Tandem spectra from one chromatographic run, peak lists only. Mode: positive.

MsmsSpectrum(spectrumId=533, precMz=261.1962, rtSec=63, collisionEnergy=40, peak_mz=np.array([132.0808, 134.0967, 146.0602, 148.1119, 149.1055, 160.0759, 160.1114, 161.0837, 162.0915, 185.1073, 186.1152, 188.1065, 201.1387, 204.1015, 261.1967]), RelativeIntensity=np.array([5, 6, 4, 4, 5, 12, 4, 8, 18, 6, 100, 6, 22, 10, 67]))

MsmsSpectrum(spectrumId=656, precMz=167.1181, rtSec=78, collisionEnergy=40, peak_mz=np.array([56.0505, 58.0661, 70.0660, 72.0816, 82.0659, 84.0815, 96.0813, 98.0970, 108.0814, 110.0606, 110.0969, 122.0968, 124.0760, 124.1124, 125.0712, 149.1175, 150.0914, 167.1165]), RelativeIntensity=np.array([10, 28, 27, 39, 15, 11, 7, 17, 9, 25, 33, 8, 26, 14, 10, 8, 25, 100]))

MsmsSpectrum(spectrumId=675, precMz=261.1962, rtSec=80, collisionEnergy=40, peak_mz=np.array([132.0809, 134.0968, 148.1122, 149.1056, 160.0758, 160.1123, 161.0836, 161.1064, 162.0913, 185.1073, 186.1152, 188.1069, 201.1386, 203.1170, 204.1014, 204.1530, 261.1967]), RelativeIntensity=np.array([4, 6, 4, 6, 15, 5, 7, 5, 16, 7, 100, 4, 21, 4, 7, 4, 63]))

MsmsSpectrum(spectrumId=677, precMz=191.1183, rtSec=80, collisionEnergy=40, peak_mz=np.array([134.0965, 148.1121, 159.1043, 174.1277, 191.1184]), RelativeIntensity=np.array([100, 10, 4, 13, 4]))

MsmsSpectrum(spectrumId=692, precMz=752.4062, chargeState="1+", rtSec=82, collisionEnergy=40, peak_mz=np.array([58.0661, 99.0810, 116.1074]), RelativeIntensity=np.array([100, 6, 89]))

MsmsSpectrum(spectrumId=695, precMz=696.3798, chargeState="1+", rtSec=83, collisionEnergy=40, peak_mz=np.array([60.0817]), RelativeIntensity=np.array([100]))

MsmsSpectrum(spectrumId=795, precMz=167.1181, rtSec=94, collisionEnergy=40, peak_mz=np.array([56.0504, 58.0661, 70.0660, 72.0816, 82.0658, 84.0815, 98.0970, 108.0813, 109.0846, 110.0605, 110.0969, 122.0968, 124.0760, 124.1124, 125.0711, 149.1173, 150.0914, 167.1164]), RelativeIntensity=np.array([9, 28, 27, 39, 12, 13, 19, 9, 7, 25, 33, 10, 27, 17, 9, 8, 25, 100]))

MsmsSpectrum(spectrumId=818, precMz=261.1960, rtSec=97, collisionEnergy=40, peak_mz=np.array([134.0964, 148.1117, 149.1055, 160.0756, 160.1120, 161.0838, 161.1061, 162.0913, 185.1077, 186.1151, 188.1067, 201.1384, 204.1011, 261.1966]), RelativeIntensity=np.array([6, 4, 7, 13, 4, 6, 4, 17, 5, 100, 5, 22, 9, 62]))

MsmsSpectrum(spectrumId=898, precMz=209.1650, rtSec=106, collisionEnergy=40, peak_mz=np.array([58.0661, 70.0660, 84.0815, 96.0814, 98.0970, 108.0812, 110.0969, 122.0968, 124.1124, 134.0967, 138.0916, 140.1071, 151.0865, 151.1227, 152.1073, 152.1272, 191.1543, 209.1643]), RelativeIntensity=np.array([13, 39, 46, 8, 10, 12, 21, 10, 8, 9, 8, 27, 7, 9, 24, 9, 7, 100]))

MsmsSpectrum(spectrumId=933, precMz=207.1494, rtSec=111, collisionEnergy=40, peak_mz=np.array([58.0661, 70.0660, 84.0815, 107.0735, 108.0813, 122.0604, 122.0968, 134.0966, 138.0916, 138.1278, 148.1121, 150.0916, 150.1288, 164.1063, 165.1022, 189.1385, 190.1224, 207.1484]), RelativeIntensity=np.array([9, 20, 11, 11, 11, 14, 10, 9, 8, 13, 10, 51, 10, 14, 12, 8, 10, 100]))

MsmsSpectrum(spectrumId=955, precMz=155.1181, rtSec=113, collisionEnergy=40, peak_mz=np.array([56.0505, 57.0583, 58.0661, 70.0659, 83.0611, 84.0814, 85.0767, 95.0861, 98.0606, 98.0970, 99.0636, 112.1124, 113.1076, 126.0917, 137.1073, 138.0910, 138.1275, 155.1172]), RelativeIntensity=np.array([19, 9, 35, 17, 14, 10, 24, 7, 33, 92, 12, 14, 10, 8, 64, 11, 7, 100]))

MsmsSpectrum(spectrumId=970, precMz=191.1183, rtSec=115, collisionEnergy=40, peak_mz=np.array([134.0965, 148.1121, 159.1043, 174.1277]), RelativeIntensity=np.array([100, 10, 5, 14]))

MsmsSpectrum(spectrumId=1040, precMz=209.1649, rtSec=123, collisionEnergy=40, peak_mz=np.array([56.0505, 58.0661, 70.0660, 84.0815, 96.0813, 98.0970, 108.0813, 110.0969, 122.0967, 124.1124, 134.0966, 140.1071, 151.1229, 152.1072, 166.1225, 167.1176, 191.1545, 209.1644]), RelativeIntensity=np.array([8, 13, 38, 45, 7, 11, 11, 22, 11, 9, 8, 29, 9, 27, 7, 9, 7, 100]))

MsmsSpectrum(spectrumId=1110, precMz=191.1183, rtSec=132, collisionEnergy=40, peak_mz=np.array([134.0966, 148.1122, 159.1043, 174.1279]), RelativeIntensity=np.array([100, 9, 4, 11]))

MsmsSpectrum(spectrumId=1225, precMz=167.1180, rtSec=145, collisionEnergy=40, peak_mz=np.array([56.0505, 58.0661, 70.0660, 72.0816, 82.0658, 84.0815, 96.0814, 98.0970, 108.0814, 110.0605, 110.0969, 122.0968, 124.0760, 124.1124, 125.0712, 149.1172, 150.0915, 167.1164]), RelativeIntensity=np.array([11, 29, 29, 39, 14, 13, 8, 20, 11, 25, 33, 9, 28, 17, 9, 9, 24, 100]))

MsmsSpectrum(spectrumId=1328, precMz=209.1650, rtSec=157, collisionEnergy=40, peak_mz=np.array([56.0505, 58.0661, 70.0660, 84.0815, 96.0813, 98.0970, 108.0813, 110.0969, 122.0967, 124.1124, 134.0966, 136.1123, 138.0916, 140.1071, 151.1229, 152.1073, 166.1225, 209.1643]), RelativeIntensity=np.array([8, 14, 38, 45, 9, 9, 13, 22, 10, 10, 8, 7, 9, 27, 10, 26, 7, 100]))

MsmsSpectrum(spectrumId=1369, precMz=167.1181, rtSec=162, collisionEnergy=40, peak_mz=np.array([56.0505, 58.0661, 70.0660, 72.0816, 82.0659, 84.0815, 98.0970, 108.0815, 110.0605, 110.0969, 122.0968, 124.0761, 124.1125, 125.0711, 149.1173, 150.0914, 150.1278, 167.1166]), RelativeIntensity=np.array([11, 28, 27, 40, 14, 13, 17, 10, 26, 34, 9, 26, 16, 10, 9, 21, 9, 100]))

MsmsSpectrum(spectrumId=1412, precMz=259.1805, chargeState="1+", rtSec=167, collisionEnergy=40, peak_mz=np.array([134.0966, 146.0600, 146.0964, 148.1122, 149.1058, 160.0758, 161.0837, 161.1064, 162.0914, 185.1074, 186.1151, 188.1068, 201.1385, 204.1016, 204.1525]), RelativeIntensity=np.array([6, 4, 4, 4, 6, 12, 5, 4, 17, 6, 100, 6, 23, 8, 5]))

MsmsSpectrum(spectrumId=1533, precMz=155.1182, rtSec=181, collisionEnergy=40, peak_mz=np.array([56.0505, 57.0583, 58.0661, 70.0660, 83.0611, 84.0815, 85.0767, 95.0860, 98.0606, 98.0970, 99.0636, 112.1124, 113.1075, 126.0915, 137.1074, 138.0909, 138.1277, 155.1172]), RelativeIntensity=np.array([22, 10, 35, 18, 16, 10, 25, 8, 37, 89, 11, 14, 11, 8, 69, 12, 9, 100]))

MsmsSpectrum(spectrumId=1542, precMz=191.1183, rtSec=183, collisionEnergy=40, peak_mz=np.array([134.0966, 148.1122, 159.1044, 174.1279, 191.1183]), RelativeIntensity=np.array([100, 10, 4, 13, 4]))

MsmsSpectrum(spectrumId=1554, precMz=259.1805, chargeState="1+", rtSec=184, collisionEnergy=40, peak_mz=np.array([134.0965, 146.0603, 148.1121, 149.1053, 149.1159, 160.0758, 161.0837, 162.0914, 185.1075, 186.1152, 188.1072, 201.1387, 203.1178, 204.1014]), RelativeIntensity=np.array([6, 4, 4, 6, 5, 15, 5, 17, 5, 100, 5, 23, 4, 5]))

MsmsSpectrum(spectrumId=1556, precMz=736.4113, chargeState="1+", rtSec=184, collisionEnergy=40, peak_mz=np.array([58.0661, 99.0811, 116.1074]), RelativeIntensity=np.array([100, 5, 89]))

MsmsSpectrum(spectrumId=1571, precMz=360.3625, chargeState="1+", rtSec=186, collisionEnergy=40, peak_mz=np.array([58.0661, 91.0548, 117.0700, 119.0858, 240.2679, 268.2993, 360.3622]), RelativeIntensity=np.array([28, 70, 5, 65, 6, 14, 100]))

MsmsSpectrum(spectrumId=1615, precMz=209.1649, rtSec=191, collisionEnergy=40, peak_mz=np.array([56.0505, 58.0661, 70.0660, 84.0815, 96.0815, 98.0970, 108.0813, 110.0969, 122.0966, 124.1120, 134.0964, 138.0915, 140.1070, 151.1227, 152.1073, 167.1178, 191.1543, 209.1644]), RelativeIntensity=np.array([8, 13, 36, 43, 8, 10, 11, 20, 10, 8, 8, 7, 25, 9, 25, 8, 8, 100]))

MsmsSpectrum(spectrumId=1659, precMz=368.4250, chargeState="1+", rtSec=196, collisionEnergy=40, peak_mz=np.array([57.0708, 58.0660, 60.0817, 71.0497, 71.0864, 368.4248]), RelativeIntensity=np.array([5, 2, 18, 1, 1, 100]))

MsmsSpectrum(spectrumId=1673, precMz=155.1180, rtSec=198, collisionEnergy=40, peak_mz=np.array([56.0505, 57.0583, 58.0661, 70.0660, 83.0610, 84.0814, 85.0767, 95.0861, 98.0606, 98.0970, 99.0639, 112.1125, 113.1076, 126.0915, 137.1074, 138.0909, 138.1275, 155.1172]), RelativeIntensity=np.array([22, 9, 37, 21, 16, 9, 26, 8, 36, 90, 11, 14, 11, 9, 66, 12, 8, 100]))

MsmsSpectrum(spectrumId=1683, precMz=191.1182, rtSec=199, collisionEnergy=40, peak_mz=np.array([134.0965, 148.1120, 159.1041, 174.1277]), RelativeIntensity=np.array([100, 9, 4, 12]))

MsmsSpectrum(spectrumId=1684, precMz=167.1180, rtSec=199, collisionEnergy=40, peak_mz=np.array([56.0504, 58.0661, 70.0659, 72.0816, 82.0658, 84.0814, 85.0767, 98.0969, 108.0812, 110.0604, 110.0968, 122.0967, 124.0759, 124.1124, 125.0712, 149.1174, 150.0912, 167.1165]), RelativeIntensity=np.array([11, 30, 27, 38, 14, 12, 8, 18, 10, 26, 31, 8, 26, 16, 10, 9, 21, 100]))

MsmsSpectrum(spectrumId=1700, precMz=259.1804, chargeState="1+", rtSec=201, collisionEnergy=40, peak_mz=np.array([132.0809, 134.0967, 148.1120, 149.1054, 149.1159, 160.0758, 161.0836, 161.1069, 162.0914, 185.1073, 186.1152, 188.1068, 201.1388, 203.1179, 204.1012]), RelativeIntensity=np.array([4, 6, 4, 5, 4, 13, 6, 4, 17, 5, 100, 5, 21, 4, 6]))

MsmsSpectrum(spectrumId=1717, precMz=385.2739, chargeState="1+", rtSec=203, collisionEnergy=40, peak_mz=np.array([53.0396, 55.0551, 57.0345, 67.0551, 79.0550, 81.0706, 91.0548, 93.0705, 95.0862, 105.0704, 107.0861, 117.0703, 119.0859, 129.0701, 131.0857, 133.1014, 145.1015, 385.2726]), RelativeIntensity=np.array([13, 18, 14, 83, 84, 51, 100, 63, 27, 41, 22, 24, 34, 15, 31, 16, 12, 96]))

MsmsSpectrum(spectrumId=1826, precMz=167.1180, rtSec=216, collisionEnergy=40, peak_mz=np.array([56.0505, 58.0661, 70.0660, 72.0816, 82.0659, 84.0815, 85.0767, 98.0970, 108.0814, 110.0605, 110.0969, 122.0968, 124.0760, 124.1124, 125.0712, 149.1174, 150.0914, 167.1165]), RelativeIntensity=np.array([11, 30, 30, 40, 12, 14, 8, 18, 10, 27, 35, 10, 28, 15, 9, 9, 22, 100]))

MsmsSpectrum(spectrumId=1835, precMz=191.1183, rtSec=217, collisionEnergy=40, peak_mz=np.array([134.0966, 148.1122, 174.1279]), RelativeIntensity=np.array([100, 9, 12]))

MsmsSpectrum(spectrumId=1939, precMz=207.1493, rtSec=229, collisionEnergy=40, peak_mz=np.array([58.0661, 70.0660, 84.0815, 107.0735, 108.0813, 122.0604, 122.0967, 134.0966, 138.0915, 138.1279, 148.1121, 150.0916, 150.1284, 164.1070, 165.1017, 189.1387, 190.1219, 207.1482]), RelativeIntensity=np.array([11, 20, 11, 12, 13, 16, 11, 9, 10, 16, 10, 57, 11, 16, 12, 9, 11, 100]))

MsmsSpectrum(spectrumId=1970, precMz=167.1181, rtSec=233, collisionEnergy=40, peak_mz=np.array([56.0505, 58.0661, 70.0660, 72.0816, 82.0658, 84.0815, 98.0970, 108.0814, 109.0847, 110.0605, 110.0969, 122.0968, 124.0760, 124.1125, 125.0712, 149.1174, 150.0914, 167.1166]), RelativeIntensity=np.array([11, 28, 28, 42, 13, 13, 18, 10, 7, 26, 35, 9, 26, 16, 10, 9, 22, 100]))

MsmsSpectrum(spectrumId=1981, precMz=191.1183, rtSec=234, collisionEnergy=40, peak_mz=np.array([134.0966, 148.1121, 159.1043, 174.1278]), RelativeIntensity=np.array([100, 9, 4, 12]))

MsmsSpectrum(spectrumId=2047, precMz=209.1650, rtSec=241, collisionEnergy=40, peak_mz=np.array([58.0661, 70.0660, 84.0815, 96.0814, 98.0971, 108.0813, 110.0969, 122.0967, 124.1124, 134.0966, 136.1122, 138.0916, 140.1071, 151.1229, 152.1073, 152.1268, 167.1180, 209.1644]), RelativeIntensity=np.array([14, 40, 45, 9, 10, 12, 22, 11, 10, 8, 8, 8, 28, 10, 27, 7, 8, 100]))

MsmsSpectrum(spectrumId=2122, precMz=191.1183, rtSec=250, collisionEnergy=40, peak_mz=np.array([134.0965, 148.1121, 159.1043, 174.1277]), RelativeIntensity=np.array([100, 10, 4, 12]))

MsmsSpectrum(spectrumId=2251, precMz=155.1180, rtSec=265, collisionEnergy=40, peak_mz=np.array([56.0505, 57.0582, 58.0661, 70.0660, 83.0611, 84.0815, 85.0767, 95.0861, 96.0814, 98.0606, 98.0970, 99.0635, 112.1125, 113.1076, 126.0915, 137.1074, 138.0909, 155.1172]), RelativeIntensity=np.array([22, 10, 32, 18, 13, 10, 27, 7, 7, 38, 85, 12, 13, 11, 8, 66, 11, 100]))

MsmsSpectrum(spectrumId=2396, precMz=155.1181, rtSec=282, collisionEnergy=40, peak_mz=np.array([56.0504, 57.0583, 58.0661, 70.0660, 83.0610, 84.0814, 85.0767, 95.0861, 98.0606, 98.0970, 99.0635, 112.1125, 113.1076, 126.0917, 137.1074, 138.0910, 138.1277, 155.1172]), RelativeIntensity=np.array([20, 10, 36, 19, 16, 9, 28, 8, 39, 84, 12, 14, 11, 9, 69, 13, 7, 100]))

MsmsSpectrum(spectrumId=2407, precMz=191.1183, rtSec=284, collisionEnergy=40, peak_mz=np.array([134.0965, 148.1121, 159.1042, 174.1277]), RelativeIntensity=np.array([100, 9, 4, 13]))

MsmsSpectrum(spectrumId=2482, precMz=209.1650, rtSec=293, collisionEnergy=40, peak_mz=np.array([56.0505, 58.0661, 70.0660, 84.0815, 96.0814, 98.0970, 108.0813, 110.0969, 122.0969, 124.1124, 134.0965, 136.1123, 138.0915, 140.1071, 151.1229, 152.1072, 166.1223, 209.1644]), RelativeIntensity=np.array([7, 13, 43, 45, 9, 12, 13, 21, 11, 10, 9, 8, 8, 30, 9, 29, 7, 100]))

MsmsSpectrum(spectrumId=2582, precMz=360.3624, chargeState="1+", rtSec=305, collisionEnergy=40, peak_mz=np.array([58.0661, 91.0548, 117.0702, 119.0859, 240.2681, 268.2993, 360.3622]), RelativeIntensity=np.array([30, 67, 4, 69, 7, 15, 100]))

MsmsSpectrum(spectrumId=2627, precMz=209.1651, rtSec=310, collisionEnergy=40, peak_mz=np.array([58.0661, 70.0660, 84.0815, 96.0814, 98.0970, 108.0812, 110.0969, 122.0967, 124.1124, 134.0966, 136.1123, 138.0917, 140.1071, 149.1066, 151.1229, 152.1071, 167.1177, 209.1644]), RelativeIntensity=np.array([12, 39, 44, 9, 12, 12, 22, 10, 9, 8, 7, 8, 29, 7, 8, 27, 8, 100]))

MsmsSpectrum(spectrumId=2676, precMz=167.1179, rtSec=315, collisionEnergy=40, peak_mz=np.array([56.0505, 58.0661, 70.0660, 72.0816, 82.0659, 84.0816, 85.0767, 98.0970, 108.0815, 109.0846, 110.0605, 110.0970, 122.0967, 124.0760, 124.1124, 125.0712, 150.0914, 167.1166]), RelativeIntensity=np.array([11, 30, 33, 38, 13, 13, 7, 19, 10, 8, 26, 31, 9, 23, 14, 10, 17, 100]))

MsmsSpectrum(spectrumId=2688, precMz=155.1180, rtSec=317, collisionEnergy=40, peak_mz=np.array([56.0505, 57.0583, 58.0661, 70.0660, 83.0611, 84.0815, 85.0767, 95.0862, 98.0606, 98.0970, 99.0635, 112.1125, 113.1072, 126.0918, 137.1074, 138.0907, 138.1276, 155.1172]), RelativeIntensity=np.array([22, 10, 38, 19, 17, 9, 32, 8, 41, 89, 14, 14, 12, 9, 73, 11, 9, 100]))

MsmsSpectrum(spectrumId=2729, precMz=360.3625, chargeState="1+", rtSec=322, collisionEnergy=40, peak_mz=np.array([58.0661, 91.0548, 117.0703, 119.0859, 240.2686, 268.3001, 360.3622]), RelativeIntensity=np.array([28, 67, 4, 65, 7, 14, 100]))

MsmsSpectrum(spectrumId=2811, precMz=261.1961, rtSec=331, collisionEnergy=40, peak_mz=np.array([132.0810, 134.0966, 146.0603, 148.1120, 149.1056, 149.1160, 160.0758, 161.0836, 161.1064, 162.0914, 185.1072, 186.1152, 188.1068, 201.1387, 203.1174, 204.1019, 261.1968]), RelativeIntensity=np.array([5, 7, 4, 5, 6, 4, 14, 6, 4, 17, 6, 100, 5, 22, 4, 6, 65]))

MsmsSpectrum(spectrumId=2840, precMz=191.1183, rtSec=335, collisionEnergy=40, peak_mz=np.array([134.0966, 148.1121, 159.1043, 174.1278]), RelativeIntensity=np.array([100, 10, 4, 13]))

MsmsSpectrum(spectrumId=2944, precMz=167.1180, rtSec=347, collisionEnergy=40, peak_mz=np.array([56.0505, 58.0661, 70.0660, 72.0816, 82.0658, 84.0815, 98.0970, 108.0814, 109.0846, 110.0605, 110.0969, 122.0968, 124.0760, 124.1125, 125.0710, 149.1170, 150.0914, 167.1165]), RelativeIntensity=np.array([9, 30, 27, 41, 13, 13, 18, 9, 7, 25, 31, 9, 22, 16, 8, 9, 17, 100]))

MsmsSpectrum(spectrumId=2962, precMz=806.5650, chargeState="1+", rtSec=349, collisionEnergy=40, peak_mz=np.array([60.0817, 86.0971, 125.0001, 184.0733]), RelativeIntensity=np.array([5, 26, 18, 100]))

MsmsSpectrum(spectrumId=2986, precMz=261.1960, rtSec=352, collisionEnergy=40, peak_mz=np.array([134.0966, 146.0600, 147.0909, 148.1123, 149.1052, 149.1159, 160.0756, 160.1120, 161.0834, 161.1064, 162.0914, 185.1071, 186.1151, 188.1070, 201.1386, 204.1018, 261.1967]), RelativeIntensity=np.array([6, 4, 5, 5, 6, 6, 13, 5, 5, 6, 16, 6, 100, 6, 20, 6, 68]))

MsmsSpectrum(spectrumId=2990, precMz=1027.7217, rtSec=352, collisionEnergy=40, peak_mz=np.array([86.0971, 125.0001, 184.0733, 806.5670]), RelativeIntensity=np.array([26, 21, 100, 26]))

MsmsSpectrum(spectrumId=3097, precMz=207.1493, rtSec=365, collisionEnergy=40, peak_mz=np.array([58.0661, 70.0660, 84.0814, 107.0734, 108.0814, 122.0604, 122.0968, 134.0966, 138.0915, 138.1279, 148.1120, 150.0916, 150.1289, 164.1068, 165.1019, 178.1216, 190.1223, 207.1483]), RelativeIntensity=np.array([10, 22, 12, 11, 11, 16, 11, 9, 9, 16, 11, 49, 10, 15, 12, 8, 11, 100]))

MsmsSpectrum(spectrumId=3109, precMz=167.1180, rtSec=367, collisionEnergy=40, peak_mz=np.array([56.0505, 58.0661, 70.0660, 72.0816, 82.0659, 84.0815, 98.0970, 108.0813, 109.0764, 110.0605, 110.0969, 122.0967, 124.0759, 124.1124, 125.0711, 149.1171, 150.0914, 167.1165]), RelativeIntensity=np.array([10, 28, 30, 41, 13, 15, 20, 12, 8, 25, 32, 8, 24, 17, 9, 9, 17, 100]))

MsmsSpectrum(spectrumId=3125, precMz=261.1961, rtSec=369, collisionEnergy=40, peak_mz=np.array([134.0968, 146.0602, 148.1121, 149.1057, 160.0759, 161.0837, 162.0914, 185.1074, 186.1152, 188.1074, 201.1387, 203.1180, 204.1013, 261.1967]), RelativeIntensity=np.array([6, 5, 5, 6, 12, 5, 19, 5, 100, 5, 22, 4, 5, 65]))

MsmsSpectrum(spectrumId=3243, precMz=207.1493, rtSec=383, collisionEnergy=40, peak_mz=np.array([58.0660, 70.0659, 84.0815, 107.0733, 108.0812, 122.0603, 122.0967, 134.0966, 138.0913, 138.1276, 148.1120, 150.0916, 150.1285, 164.1069, 165.1016, 178.1217, 190.1224, 207.1483]), RelativeIntensity=np.array([10, 21, 12, 11, 11, 17, 11, 12, 8, 15, 11, 50, 10, 17, 10, 8, 12, 100]))

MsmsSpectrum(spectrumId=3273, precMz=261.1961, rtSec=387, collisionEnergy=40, peak_mz=np.array([134.0967, 146.0603, 148.1121, 149.1056, 149.1160, 160.0757, 160.1121, 161.0835, 161.1067, 162.0914, 185.1070, 186.1152, 188.1069, 201.1385, 204.1011, 204.1530, 261.1967]), RelativeIntensity=np.array([7, 4, 5, 6, 4, 14, 5, 5, 6, 20, 6, 100, 7, 23, 6, 4, 66]))

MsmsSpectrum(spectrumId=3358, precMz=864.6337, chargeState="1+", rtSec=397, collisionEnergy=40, peak_mz=np.array([99.0810, 116.1073]), RelativeIntensity=np.array([8, 100]))

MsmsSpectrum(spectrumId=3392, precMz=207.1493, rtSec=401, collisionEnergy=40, peak_mz=np.array([58.0661, 70.0660, 84.0815, 107.0735, 108.0814, 122.0604, 122.0967, 134.0966, 138.1278, 148.1121, 150.0916, 150.1288, 164.1069, 165.1020, 178.1217, 189.1385, 190.1225, 207.1483]), RelativeIntensity=np.array([8, 20, 11, 10, 11, 17, 10, 10, 16, 11, 55, 10, 16, 12, 8, 8, 13, 100]))

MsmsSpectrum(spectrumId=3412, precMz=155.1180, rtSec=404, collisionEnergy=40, peak_mz=np.array([56.0505, 57.0583, 58.0661, 70.0660, 83.0610, 84.0815, 85.0767, 95.0862, 98.0606, 98.0970, 99.0637, 112.1126, 113.1071, 114.0993, 137.1074, 138.0907, 138.1277, 155.1171]), RelativeIntensity=np.array([23, 10, 38, 19, 15, 10, 32, 7, 42, 83, 13, 13, 12, 7, 70, 9, 8, 100]))

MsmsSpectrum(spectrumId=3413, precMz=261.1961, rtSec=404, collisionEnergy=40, peak_mz=np.array([132.0807, 134.0966, 146.0603, 148.1116, 149.1054, 149.1160, 160.0758, 160.1120, 161.0838, 161.1064, 162.0913, 185.1077, 186.1152, 188.1068, 201.1388, 203.1177, 204.1016, 261.1966]), RelativeIntensity=np.array([4, 7, 5, 5, 6, 5, 14, 4, 5, 6, 19, 6, 100, 5, 24, 4, 5, 73]))

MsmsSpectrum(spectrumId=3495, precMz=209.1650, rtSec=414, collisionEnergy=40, peak_mz=np.array([56.0504, 58.0661, 70.0660, 84.0815, 96.0813, 98.0970, 108.0812, 110.0969, 122.0968, 124.1124, 134.0964, 138.0914, 140.1071, 151.1228, 152.1073, 167.1177, 191.1544, 209.1644]), RelativeIntensity=np.array([7, 14, 41, 45, 9, 10, 12, 20, 12, 9, 7, 7, 30, 9, 28, 8, 7, 100]))

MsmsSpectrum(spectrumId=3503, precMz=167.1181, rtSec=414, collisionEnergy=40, peak_mz=np.array([56.0505, 58.0661, 70.0660, 72.0816, 82.0659, 84.0815, 98.0970, 108.0814, 109.0765, 110.0605, 110.0969, 122.0968, 124.0760, 124.1124, 125.0713, 149.1176, 150.0915, 167.1165]), RelativeIntensity=np.array([10, 31, 30, 44, 14, 14, 19, 9, 8, 27, 31, 10, 24, 16, 9, 9, 18, 100]))

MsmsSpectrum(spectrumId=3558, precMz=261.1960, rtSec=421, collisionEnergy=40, peak_mz=np.array([132.0811, 134.0967, 146.0601, 148.1122, 149.1053, 149.1159, 160.0759, 160.1121, 161.0835, 161.1068, 162.0914, 185.1074, 186.1152, 188.1068, 201.1386, 204.1012, 204.1522, 261.1967]), RelativeIntensity=np.array([5, 7, 5, 5, 6, 5, 14, 4, 7, 5, 21, 5, 100, 7, 24, 6, 4, 66]))

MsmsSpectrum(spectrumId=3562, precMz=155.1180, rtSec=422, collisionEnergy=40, peak_mz=np.array([56.0504, 57.0583, 58.0661, 70.0660, 83.0611, 84.0814, 85.0767, 95.0861, 98.0606, 98.0970, 99.0636, 112.1125, 113.1072, 126.0914, 137.1074, 138.0907, 138.1278, 155.1172]), RelativeIntensity=np.array([21, 10, 38, 17, 13, 8, 31, 8, 41, 82, 12, 13, 10, 9, 66, 9, 8, 100]))

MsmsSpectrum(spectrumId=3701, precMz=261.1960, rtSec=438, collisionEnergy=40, peak_mz=np.array([132.0807, 134.0965, 146.0605, 148.1118, 149.1054, 149.1159, 160.0757, 161.0838, 161.1072, 162.0914, 185.1073, 186.1151, 188.1068, 201.1386, 203.1180, 204.1013, 204.1527, 261.1967]), RelativeIntensity=np.array([4, 7, 5, 6, 6, 4, 17, 7, 5, 20, 6, 100, 7, 23, 4, 6, 5, 68]))

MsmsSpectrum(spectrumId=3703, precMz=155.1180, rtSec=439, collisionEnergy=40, peak_mz=np.array([56.0505, 57.0582, 58.0661, 70.0660, 83.0611, 84.0815, 85.0767, 96.0814, 98.0606, 98.0970, 99.0636, 112.1125, 113.1078, 114.0994, 126.0916, 137.1074, 138.0907, 155.1171]), RelativeIntensity=np.array([20, 10, 35, 19, 15, 10, 30, 7, 39, 80, 13, 14, 11, 7, 10, 67, 11, 100]))

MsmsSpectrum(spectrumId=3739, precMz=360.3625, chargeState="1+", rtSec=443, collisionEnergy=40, peak_mz=np.array([58.0661, 91.0548, 117.0705, 118.0865, 119.0858, 240.2686, 268.2996, 360.3622]), RelativeIntensity=np.array([27, 65, 4, 3, 68, 7, 16, 100]))

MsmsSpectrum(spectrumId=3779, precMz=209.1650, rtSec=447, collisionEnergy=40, peak_mz=np.array([56.0504, 58.0661, 70.0660, 84.0815, 96.0814, 98.0970, 108.0813, 110.0969, 122.0967, 124.1125, 134.0967, 136.1123, 140.1071, 151.1229, 152.1072, 167.1178, 191.1540, 209.1644]), RelativeIntensity=np.array([7, 13, 40, 44, 8, 9, 12, 21, 9, 8, 8, 7, 27, 9, 25, 8, 8, 100]))

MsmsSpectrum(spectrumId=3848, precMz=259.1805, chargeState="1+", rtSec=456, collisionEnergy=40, peak_mz=np.array([132.0810, 134.0968, 148.1120, 149.1055, 149.1159, 160.0758, 160.1120, 161.0837, 161.1063, 162.0914, 185.1072, 186.1152, 188.1067, 201.1387, 204.1024]), RelativeIntensity=np.array([5, 6, 6, 6, 5, 15, 5, 6, 5, 20, 5, 100, 5, 23, 4]))

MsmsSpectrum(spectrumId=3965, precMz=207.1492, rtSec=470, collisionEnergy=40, peak_mz=np.array([58.0661, 70.0660, 84.0815, 107.0736, 108.0812, 122.0603, 122.0968, 134.0965, 138.0915, 138.1278, 148.1120, 150.0916, 150.1287, 164.1064, 165.1019, 189.1388, 190.1224, 207.1485]), RelativeIntensity=np.array([9, 19, 12, 11, 11, 17, 11, 8, 8, 16, 11, 51, 11, 15, 11, 9, 11, 100]))

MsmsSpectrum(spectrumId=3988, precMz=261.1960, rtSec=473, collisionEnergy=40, peak_mz=np.array([132.0810, 134.0966, 146.0601, 148.1121, 149.1056, 149.1159, 160.0757, 160.1120, 161.0838, 162.0915, 185.1073, 186.1151, 188.1066, 201.1386, 261.1965]), RelativeIntensity=np.array([4, 8, 6, 7, 8, 4, 16, 4, 7, 19, 5, 100, 6, 24, 71]))

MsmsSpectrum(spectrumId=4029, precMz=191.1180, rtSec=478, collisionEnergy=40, peak_mz=np.array([134.0965, 148.1119, 159.1042, 174.1276]), RelativeIntensity=np.array([100, 10, 4, 14]))

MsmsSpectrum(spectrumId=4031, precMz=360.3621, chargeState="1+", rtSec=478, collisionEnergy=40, peak_mz=np.array([58.0661, 91.0548, 117.0704, 119.0857, 240.2690, 268.2995, 360.3620]), RelativeIntensity=np.array([28, 68, 4, 61, 6, 15, 100]))

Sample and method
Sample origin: Mus musculus
Instrument: Thermo Q Exactive Plus Orbitrap
This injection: method: positive ion mode, reversed phase C18; material: heart; genotype: Fgf21 floxed control (wild type); time: 8 weeks post-surgery; treatment: transverse aortic constriction; chromatography: Reversed phase; ACQUITY UPLC CSH C18 (100 x 2.1mm,1.7um)
Data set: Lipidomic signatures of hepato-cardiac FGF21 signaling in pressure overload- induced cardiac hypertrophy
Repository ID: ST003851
